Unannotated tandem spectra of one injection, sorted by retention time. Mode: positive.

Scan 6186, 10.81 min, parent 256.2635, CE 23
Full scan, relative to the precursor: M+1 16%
256.2632 / 1000; 256.1858 / 7

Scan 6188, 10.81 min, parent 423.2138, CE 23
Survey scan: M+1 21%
423.2139 / 1000; 89.0595 / 42; 133.0861 / 23; 87.9474 / 17; 175.8232 / 17; 83.0131 / 17; 141.0698 / 16; 388.2064 / 16; 125.0437 / 14

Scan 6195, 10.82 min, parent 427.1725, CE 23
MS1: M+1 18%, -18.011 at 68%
427.1726 / 1000; 411.3438 / 32; 303.3375 / 28; 147.8856 / 26

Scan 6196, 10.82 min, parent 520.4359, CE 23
56.6305 / 1000; 74.5881 / 914; 470.5399 / 900; 113.2708 / 856; 425.6672 / 853; 149.0104 / 837; 124.3522 / 818; 70.5467 / 767; 74.5727 / 763; 56.7951 / 740

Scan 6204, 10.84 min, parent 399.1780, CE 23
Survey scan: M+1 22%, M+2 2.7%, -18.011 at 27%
399.1777 / 1000; 116.1070 / 16; 134.1174 / 12; 380.3530 / 12; 381.3561 / 10

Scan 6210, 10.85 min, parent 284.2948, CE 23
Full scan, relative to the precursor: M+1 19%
284.2944 / 1000

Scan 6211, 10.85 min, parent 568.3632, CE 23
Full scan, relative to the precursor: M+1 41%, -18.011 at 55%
432.1975 / 1000; 483.2761 / 996; 461.4345 / 979; 436.6792 / 937; 106.9236 / 898; 352.9810 / 879; 67.0707 / 878

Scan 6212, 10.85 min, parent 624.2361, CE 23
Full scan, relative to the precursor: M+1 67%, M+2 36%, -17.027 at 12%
75.9648 / 1000; 250.8146 / 997; 302.3629 / 955; 453.0757 / 918; 252.8955 / 879; 404.6834 / 844

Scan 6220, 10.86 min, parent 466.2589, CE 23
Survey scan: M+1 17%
115.8572 / 1000; 461.3671 / 996; 52.9456 / 907; 230.0553 / 900; 93.0265 / 872

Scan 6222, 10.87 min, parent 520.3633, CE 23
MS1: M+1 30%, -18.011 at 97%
222.2406 / 1000; 340.2260 / 980; 178.8184 / 859; 170.9808 / 857; 136.0885 / 822

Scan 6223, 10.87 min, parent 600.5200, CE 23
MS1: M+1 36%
115.6225 / 1000; 74.4544 / 928; 193.6777 / 843; 86.0522 / 836; 237.7648 / 834; 103.8018 / 827; 205.5889 / 822

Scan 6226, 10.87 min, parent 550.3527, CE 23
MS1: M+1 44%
133.0836 / 1000; 96.6186 / 994; 59.1627 / 971; 134.5905 / 965; 225.6616 / 948; 134.9333 / 945; 66.8343 / 943; 80.7387 / 913

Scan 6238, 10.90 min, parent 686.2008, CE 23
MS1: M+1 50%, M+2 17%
431.0872 / 1000; 429.0886 / 569; 430.0895 / 459; 357.0665 / 355; 355.0706 / 328; 361.0275 / 292; 359.0285 / 231; 356.0711 / 222; 360.0288 / 151; 221.0844 / 130; 239.0947 / 113; 343.0174 / 111; 686.2008 / 100; 202.0656 / 92; 301.0595 / 82; 491.0586 / 79; 228.8722 / 68; 341.0184 / 67; 431.4843 / 65; 350.0605 / 60; 177.1710 / 58; 74.8821 / 57; 147.1619 / 56

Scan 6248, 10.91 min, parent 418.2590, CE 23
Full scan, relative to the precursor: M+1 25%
339.3643 / 1000; 369.7806 / 927; 69.9644 / 890; 117.1525 / 841; 389.6521 / 839; 308.8349 / 780

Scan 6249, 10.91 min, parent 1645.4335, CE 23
314.7901 / 1000; 283.9667 / 980; 1270.3228 / 884; 173.7164 / 834; 351.1961 / 792; 1032.0499 / 782; 611.2929 / 778

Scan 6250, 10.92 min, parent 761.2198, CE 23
184.0733 / 1000; 299.0624 / 79; 301.0598 / 56; 300.0632 / 48; 185.0766 / 46; 432.0865 / 45; 429.0880 / 36; 506.1042 / 35; 759.6738 / 29; 416.0359 / 29; 430.0901 / 28; 431.0864 / 28; 356.0722 / 27; 355.0709 / 27; 107.9665 / 27; 281.0508 / 26; 418.0363 / 26; 439.6785 / 24; 359.0593 / 22; 521.9168 / 22; 238.0180 / 21; 137.1823 / 21; 131.9625 / 20

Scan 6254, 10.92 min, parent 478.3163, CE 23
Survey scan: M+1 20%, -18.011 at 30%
295.8377 / 1000; 334.3469 / 991; 238.8353 / 888; 272.9061 / 805; 202.2342 / 777

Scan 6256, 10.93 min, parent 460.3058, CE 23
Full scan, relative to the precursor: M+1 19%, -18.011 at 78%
214.1604 / 1000; 197.9221 / 924; 453.8168 / 904; 181.9114 / 859; 199.9742 / 833

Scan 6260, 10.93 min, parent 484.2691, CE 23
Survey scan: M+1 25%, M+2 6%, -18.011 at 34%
484.2742 / 1000; 399.1787 / 179; 467.3573 / 133; 133.0860 / 120; 327.2021 / 95; 86.8749 / 79; 415.3770 / 79; 411.6651 / 70

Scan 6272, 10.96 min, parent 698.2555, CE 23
102.1276 / 1000; 509.4556 / 656; 537.4877 / 564; 453.3930 / 299; 239.0947 / 275; 369.1227 / 265; 221.0848 / 221; 397.3293 / 206; 225.0433 / 204; 261.3197 / 184; 145.0517 / 182; 158.8499 / 181; 148.0585 / 160

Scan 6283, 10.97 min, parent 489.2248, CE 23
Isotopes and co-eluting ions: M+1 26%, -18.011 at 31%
489.2252 / 1000; 418.9964 / 22; 460.4766 / 14; 88.0427 / 13

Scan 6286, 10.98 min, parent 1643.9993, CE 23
162.1987 / 1000; 239.6933 / 896

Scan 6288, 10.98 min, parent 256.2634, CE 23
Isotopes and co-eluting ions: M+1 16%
256.2632 / 1000; 256.1861 / 8

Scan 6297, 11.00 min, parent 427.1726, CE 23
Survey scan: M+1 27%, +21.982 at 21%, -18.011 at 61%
427.1725 / 1000; 292.1610 / 34; 299.2312 / 30

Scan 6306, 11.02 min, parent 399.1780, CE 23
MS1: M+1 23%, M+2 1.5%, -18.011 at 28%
399.1776 / 1000; 134.1175 / 15; 116.1068 / 11; 380.3525 / 9; 381.3564 / 7

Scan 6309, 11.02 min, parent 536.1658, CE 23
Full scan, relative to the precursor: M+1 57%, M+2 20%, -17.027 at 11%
299.0615 / 1000; 281.0516 / 379; 415.0348 / 279; 99.8787 / 273; 103.0959 / 244; 106.8572 / 235

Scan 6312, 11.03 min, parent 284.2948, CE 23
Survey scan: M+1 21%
284.2946 / 1000

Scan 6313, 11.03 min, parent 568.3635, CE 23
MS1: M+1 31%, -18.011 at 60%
202.0656 / 1000; 389.7967 / 663; 483.2704 / 647; 241.9881 / 604; 165.9909 / 603; 239.1286 / 589; 436.5038 / 572; 137.0660 / 546; 71.9109 / 531; 190.2351 / 485

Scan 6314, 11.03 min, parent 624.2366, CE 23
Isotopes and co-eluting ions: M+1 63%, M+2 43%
276.7947 / 1000; 89.0516 / 984; 455.3595 / 944; 90.0817 / 917; 67.9029 / 893

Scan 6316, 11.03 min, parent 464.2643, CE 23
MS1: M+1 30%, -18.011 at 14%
431.7216 / 1000; 428.6999 / 839; 268.9780 / 770; 227.2424 / 768; 58.0795 / 754; 141.9010 / 736; 291.0379 / 726

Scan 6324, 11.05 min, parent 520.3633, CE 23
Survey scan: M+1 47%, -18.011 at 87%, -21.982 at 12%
95.0481 / 1000; 133.9870 / 965; 76.9882 / 947; 76.9855 / 905; 332.0684 / 890; 409.7795 / 866; 86.0579 / 858; 114.0494 / 834

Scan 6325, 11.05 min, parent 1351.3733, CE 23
355.0700 / 1000; 299.0615 / 749; 239.0946 / 554; 429.0885 / 538; 356.0705 / 534; 221.0849 / 417; 415.0376 / 397; 225.0433 / 372; 281.0515 / 277; 359.0292 / 273; 430.0916 / 266; 431.0863 / 257; 357.0677 / 223; 149.0447 / 179; 295.1041 / 172; 360.0291 / 139; 555.9277 / 115; 222.0841 / 112; 239.0820 / 108; 341.0190 / 106; 1205.0057 / 102; 296.1046 / 101; 404.3610 / 93; 404.4063 / 93; 330.3647 / 90; 386.3634 / 88

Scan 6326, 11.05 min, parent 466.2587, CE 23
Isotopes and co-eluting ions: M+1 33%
213.2588 / 1000; 190.8353 / 980; 462.0120 / 929; 142.1460 / 928; 55.0719 / 903; 195.2416 / 836

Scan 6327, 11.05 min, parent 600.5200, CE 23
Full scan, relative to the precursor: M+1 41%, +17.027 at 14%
246.8477 / 1000; 177.1115 / 991; 553.6766 / 957; 440.0634 / 934; 137.0764 / 929; 105.0088 / 927; 302.0069 / 914; 337.3515 / 912; 288.8474 / 909; 259.0963 / 875; 70.1028 / 841

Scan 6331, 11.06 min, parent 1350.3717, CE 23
355.0700 / 1000; 299.0616 / 602; 429.0894 / 592; 221.0846 / 470; 359.0286 / 274; 225.0432 / 241; 239.0951 / 223; 281.0515 / 194; 415.0362 / 181; 295.1029 / 161; 503.1052 / 136; 149.0451 / 126; 599.5040 / 116; 341.0183 / 107; 468.7764 / 101; 845.0261 / 95; 273.0626 / 88; 162.1665 / 88; 721.1150 / 86; 667.6584 / 79

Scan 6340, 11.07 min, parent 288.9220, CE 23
90.9767 / 1000; 220.9348 / 916

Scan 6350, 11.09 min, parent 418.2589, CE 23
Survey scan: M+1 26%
182.2042 / 1000; 62.3402 / 936; 96.1764 / 930; 143.4666 / 900; 50.5595 / 888; 173.3228 / 842; 55.3160 / 831; 132.7699 / 791; 93.1447 / 779; 75.8905 / 768

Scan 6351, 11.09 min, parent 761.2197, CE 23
184.0733 / 1000; 299.0619 / 67; 300.0619 / 66; 431.0885 / 54; 506.1096 / 45; 301.0598 / 44; 357.0703 / 42; 356.0705 / 41; 185.0767 / 41; 505.1033 / 40; 149.0453 / 38; 202.0887 / 38; 504.1076 / 37; 415.0375 / 32; 432.0880 / 31; 119.8532 / 31; 282.0536 / 30; 216.1734 / 28; 416.0376 / 27; 112.1133 / 25; 196.8883 / 25; 125.8942 / 25; 122.8299 / 25; 206.9136 / 24

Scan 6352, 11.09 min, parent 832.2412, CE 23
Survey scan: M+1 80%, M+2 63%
355.0702 / 1000; 299.0620 / 313; 239.0957 / 208; 415.0373 / 192; 281.0508 / 175; 221.0848 / 163; 202.0887 / 141; 429.0866 / 124; 503.1094 / 108; 193.9384 / 108; 808.6201 / 95; 102.1281 / 94; 208.8427 / 88; 421.8339 / 87; 247.9900 / 86; 474.9940 / 85

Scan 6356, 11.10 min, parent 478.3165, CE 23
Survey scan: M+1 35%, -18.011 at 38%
202.0656 / 1000; 121.1292 / 830; 142.0647 / 709; 143.9279 / 659; 88.1226 / 651; 101.0439 / 640; 203.1627 / 625; 386.2392 / 624; 70.8805 / 615; 139.8645 / 614; 154.9458 / 600; 129.1083 / 595

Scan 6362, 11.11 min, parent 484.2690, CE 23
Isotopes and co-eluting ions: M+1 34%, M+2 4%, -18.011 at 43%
484.2747 / 1000; 399.1772 / 237; 467.3578 / 213; 133.0859 / 123; 89.0597 / 89; 107.9667 / 84; 355.1402 / 73; 57.0751 / 72; 80.1125 / 68; 179.0868 / 65; 96.1343 / 65; 447.0161 / 64

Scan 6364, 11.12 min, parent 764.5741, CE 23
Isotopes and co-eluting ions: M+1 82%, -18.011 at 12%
102.1276 / 1000; 663.4549 / 182; 607.3921 / 142; 319.2943 / 52; 286.9242 / 52; 196.2293 / 50; 105.1024 / 46; 348.7379 / 45; 375.0551 / 42; 248.9535 / 39; 142.9007 / 36

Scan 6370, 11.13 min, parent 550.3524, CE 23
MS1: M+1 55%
354.6949 / 1000; 95.4181 / 976; 97.3074 / 943; 78.2896 / 921; 91.1782 / 862; 94.0470 / 856

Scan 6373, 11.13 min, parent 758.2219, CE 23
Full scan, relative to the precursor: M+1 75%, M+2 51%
299.0617 / 1000; 429.0882 / 550; 503.1074 / 479; 415.0364 / 403; 355.0702 / 400; 281.0509 / 370; 359.0284 / 344; 184.0731 / 267; 239.0946 / 175; 221.0847 / 148; 149.0452 / 128; 341.0184 / 99; 225.0429 / 90; 167.0558 / 82; 758.2206 / 57; 475.0039 / 49; 295.1037 / 48; 250.0605 / 31; 202.1997 / 30; 122.9034 / 29; 487.0333 / 29

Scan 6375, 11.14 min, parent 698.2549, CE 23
102.1277 / 1000; 295.1032 / 557; 369.1211 / 517; 509.4572 / 517; 537.4871 / 402; 453.3926 / 340; 221.0844 / 264; 239.0952 / 242; 308.8369 / 205; 339.7457 / 201; 368.8530 / 199; 448.1859 / 198; 104.0768 / 190; 678.2131 / 186

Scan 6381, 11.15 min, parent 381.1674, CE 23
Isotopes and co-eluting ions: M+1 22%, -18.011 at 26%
381.1672 / 1000; 192.1364 / 10; 169.8651 / 10

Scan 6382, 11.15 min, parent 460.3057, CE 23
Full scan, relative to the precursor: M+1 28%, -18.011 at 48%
421.6564 / 1000; 198.9816 / 981; 91.9345 / 926; 168.1778 / 849

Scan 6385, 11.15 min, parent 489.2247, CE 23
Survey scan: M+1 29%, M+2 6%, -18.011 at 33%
489.2255 / 1000; 433.2499 / 22; 90.8764 / 13; 84.9715 / 13; 125.8823 / 11

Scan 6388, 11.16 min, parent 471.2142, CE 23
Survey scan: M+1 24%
471.2139 / 1000; 405.3224 / 73; 237.1340 / 50; 283.0519 / 43; 147.1063 / 40; 317.9677 / 38; 371.6758 / 37

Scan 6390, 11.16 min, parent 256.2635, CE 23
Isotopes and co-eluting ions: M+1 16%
256.2632 / 1000; 256.1862 / 8

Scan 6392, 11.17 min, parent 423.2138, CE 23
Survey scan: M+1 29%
423.2141 / 1000; 89.0597 / 22; 133.0860 / 20; 78.0056 / 14; 389.8977 / 13

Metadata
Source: Homo sapiens
Mass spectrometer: Thermo Orbitrap Exploris 240
Study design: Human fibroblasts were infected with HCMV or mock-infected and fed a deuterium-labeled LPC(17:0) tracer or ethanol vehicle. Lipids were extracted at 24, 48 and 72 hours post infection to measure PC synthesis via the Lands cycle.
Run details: material: cultured fibroblast cells; treatment: HCMV infection (TB40/E-GFP); strain: HFF-hTERT fibroblasts; time: 48 hours post infection
Project: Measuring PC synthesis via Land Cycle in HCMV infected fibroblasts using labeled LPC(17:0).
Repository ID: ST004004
